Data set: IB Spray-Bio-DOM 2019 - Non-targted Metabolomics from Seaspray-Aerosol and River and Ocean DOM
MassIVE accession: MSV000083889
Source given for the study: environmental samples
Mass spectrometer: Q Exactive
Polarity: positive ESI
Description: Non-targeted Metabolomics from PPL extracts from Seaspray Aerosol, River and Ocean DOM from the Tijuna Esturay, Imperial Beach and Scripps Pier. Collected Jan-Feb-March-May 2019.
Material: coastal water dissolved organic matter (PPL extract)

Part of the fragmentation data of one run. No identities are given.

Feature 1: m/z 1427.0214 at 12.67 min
85.1014:8 327.0788:43 453.2198:25 579.3607:28 705.5018:100

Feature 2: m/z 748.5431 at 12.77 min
85.1014:12 327.0786:60 453.2195:33 579.3605:39 705.5016:100

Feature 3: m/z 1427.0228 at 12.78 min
85.1014:15 327.0786:65 328.0819:15 453.2198:33 454.2229:14 579.3607:32 580.3641:21 705.5016:99 706.5052:100

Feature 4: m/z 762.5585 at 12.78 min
85.1014:9 91.0576:23 104.1070:5 108.9521:3 114.0738:3 121.1016:4 125.0697:3 184.0735:4 223.0633:9 225.0426:6 272.7469:3 285.0101:13 286.0100:4 287.0074:8 299.0626:17 300.0618:4 301.0588:5 323.2190:3 327.0793:49 355.0705:14 356.0719:8 357.0688:14 359.0293:7 360.0296:5 361.0260:5 371.1021:5 431.0880:6 453.2203:20 467.2379:8 561.8167:4 573.4877:6 579.3616:10 593.3766:22 705.4938:5 719.5175:100

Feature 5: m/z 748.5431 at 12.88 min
85.1014:11 327.0786:58 453.2195:32 579.3607:37 705.5016:100

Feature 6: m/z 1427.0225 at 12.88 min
85.1014:15 327.0787:67 328.0822:16 453.2196:35 454.2228:15 579.3609:35 580.3643:23 705.5017:100 706.5053:100

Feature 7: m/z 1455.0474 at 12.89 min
85.1015:10 146.9740:2 327.0782:53 328.0819:12 453.2195:31 454.2242:8 460.2145:2 579.3607:35 580.3629:13 581.3666:4 602.5636:2 705.5018:100 706.5049:51 707.5064:23 894.3644:2 917.9180:2

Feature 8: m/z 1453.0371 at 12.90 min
85.1013:7 327.0787:37 453.2200:25 579.3605:26 705.5016:100

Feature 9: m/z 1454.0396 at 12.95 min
85.1014:13 327.0791:52 328.0834:13 453.2198:32 454.2226:11 579.3600:33 580.3635:16 705.5023:100 706.5052:93 713.4461:2 1007.8719:3

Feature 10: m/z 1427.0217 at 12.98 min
85.1014:8 327.0786:40 453.2196:26 579.3606:29 705.5016:100

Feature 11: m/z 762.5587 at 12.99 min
83.0860:4 85.1014:21 91.0577:10 141.8364:4 209.7912:4 299.0627:6 301.0587:6 327.0789:70 355.0726:10 356.0699:6 357.0687:9 453.2199:27 467.2388:9 536.4376:12 573.4815:7 579.3615:21 593.3762:25 705.4986:6 719.5163:100

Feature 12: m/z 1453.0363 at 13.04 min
85.1015:9 327.0788:37 453.2197:23 579.3602:25 705.5018:100

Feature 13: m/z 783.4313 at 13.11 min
83.0862:2 95.0258:1 128.8857:1 159.8286:1 270.9862:7 273.1801:5 285.2444:3 286.9825:2 329.0290:11 453.2818:2 540.5000:2 555.2216:42 557.4224:7 767.9482:2 783.4307:100

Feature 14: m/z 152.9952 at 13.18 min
79.9967:6 88.0044:18 88.9525:18 89.0021:100 97.0097:6 98.0074:41 100.0145:23 101.0114:10 106.9630:4 109.0197:3 111.0204:6 111.9685:79 112.0181:50 115.9642:5 117.9597:25 118.9676:5 129.9791:37 133.9747:3 135.9703:15 140.9757:10 152.9951:9

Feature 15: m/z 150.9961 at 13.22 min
77.9990:28 87.0042:100 96.0094:3 99.0137:3 110.0201:28 113.9637:56 131.9743:29

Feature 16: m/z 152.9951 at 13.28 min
79.9967:6 88.0045:15 88.0235:3 88.9525:23 89.0021:100 93.0700:4 95.0493:3 97.0096:7 97.0651:3 98.0074:56 100.0147:22 101.0114:13 106.9633:5 107.0128:4 107.0859:7 109.0196:4 111.0203:5 111.0442:4 111.0804:5 111.9685:95 112.0181:46 115.9642:6 117.9597:26 118.9676:6 121.0236:2 125.0602:3 125.0965:2 129.9792:48 133.9747:2 135.0810:5 135.9705:16 140.9758:10 152.9949:9

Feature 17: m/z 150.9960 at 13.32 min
77.9990:17 87.0042:100 96.0095:5 99.0140:3 110.0202:21 113.9639:43 131.9744:24

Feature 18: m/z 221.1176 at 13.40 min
90.9769:10 93.0705:5 95.0856:8 97.9918:6 105.0703:16 107.0857:6 109.0648:7 119.0860:13 121.0650:8 121.1010:7 123.0805:6 129.0708:5 131.0862:5 133.0654:5 133.1017:19 134.0129:5 135.1174:5 137.0599:26 147.0809:13 147.1173:10 151.0760:6 157.1012:11 161.0605:5 161.0966:100 161.1332:8 165.0549:59 165.0912:6 175.0755:8 175.1119:37 175.1486:8 179.1071:44 193.1224:6 203.0705:9 203.1066:34 203.1438:8 221.1160:89
